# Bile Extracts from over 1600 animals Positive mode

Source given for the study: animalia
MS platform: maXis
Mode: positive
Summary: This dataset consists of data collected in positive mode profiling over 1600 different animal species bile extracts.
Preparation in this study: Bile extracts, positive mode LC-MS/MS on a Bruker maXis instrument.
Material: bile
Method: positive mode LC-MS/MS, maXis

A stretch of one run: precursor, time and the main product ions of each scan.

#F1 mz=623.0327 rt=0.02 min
289.942 (7), 290.928 (6), 331.952 (13), 351.962 (11), 393.970 (23), 413.977 (14), 415.967 (14), 455.987 (21), 475.993 (24), 477.988 (39), 540.007 (100), 541.009 (13), 558.014 (33), 623.032 (94)

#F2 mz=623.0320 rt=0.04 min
289.941 (8), 331.952 (16), 351.960 (10), 393.970 (24), 413.976 (14), 415.974 (13), 455.987 (24), 457.986 (7), 475.994 (26), 477.988 (43), 540.006 (100), 541.009 (11), 558.017 (35), 623.032 (97)

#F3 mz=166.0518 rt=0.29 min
95.047 (13), 95.057 (15), 102.046 (4), 103.025 (9), 103.052 (87), 104.055 (12), 107.045 (5), 119.044 (4), 119.073 (4), 120.078 (100), 121.079 (12), 124.058 (3), 149.023 (8), 150.074 (3)

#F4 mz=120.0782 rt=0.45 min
102.036 (8), 103.052 (100), 104.046 (5), 118.062 (17), 120.078 (21)

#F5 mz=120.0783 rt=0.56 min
102.046 (10), 103.052 (100), 104.057 (16), 118.037 (2), 118.060 (7), 120.079 (16)

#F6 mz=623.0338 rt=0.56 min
289.940 (8), 331.952 (12), 351.956 (9), 393.967 (21), 413.977 (16), 415.972 (16), 455.988 (21), 457.980 (6), 475.993 (23), 477.990 (43), 540.006 (100), 541.008 (11), 558.016 (33), 623.032 (94)

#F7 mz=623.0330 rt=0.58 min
289.942 (11), 331.954 (15), 351.958 (9), 393.971 (25), 413.975 (17), 415.971 (14), 455.989 (21), 457.984 (7), 475.995 (23), 477.988 (45), 540.005 (100), 541.004 (12), 558.017 (37), 623.033 (87)

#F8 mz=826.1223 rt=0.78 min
146.061 (3), 188.024 (3), 188.068 (51), 189.075 (8), 205.095 (15), 227.065 (2), 540.006 (6), 598.093 (2), 621.886 (3), 622.026 (100), 622.965 (3), 623.019 (18)

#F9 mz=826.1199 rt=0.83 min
146.057 (5), 188.069 (52), 189.060 (2), 189.079 (3), 203.046 (3), 205.096 (11), 206.086 (4), 540.009 (3), 621.883 (6), 622.027 (100), 623.032 (14), 624.026 (3), 624.064 (2), 723.272 (3)

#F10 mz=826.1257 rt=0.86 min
146.040 (3), 146.063 (3), 146.097 (2), 188.070 (57), 189.071 (6), 205.097 (8), 477.987 (2), 540.003 (5), 622.029 (100), 623.025 (13), 624.062 (3)

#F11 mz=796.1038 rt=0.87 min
118.060 (35), 119.072 (4), 130.065 (8), 131.062 (4), 157.073 (65), 158.059 (20), 175.085 (100), 176.072 (5), 188.062 (6), 455.217 (4), 621.997 (26), 622.035 (34), 623.031 (17), 624.033 (4)

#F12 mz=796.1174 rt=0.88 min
118.065 (33), 119.067 (11), 130.066 (12), 157.071 (52), 158.060 (72), 158.088 (10), 175.042 (9), 175.085 (100), 176.089 (12), 205.094 (10), 426.059 (6), 481.100 (6), 622.023 (42), 623.026 (7)
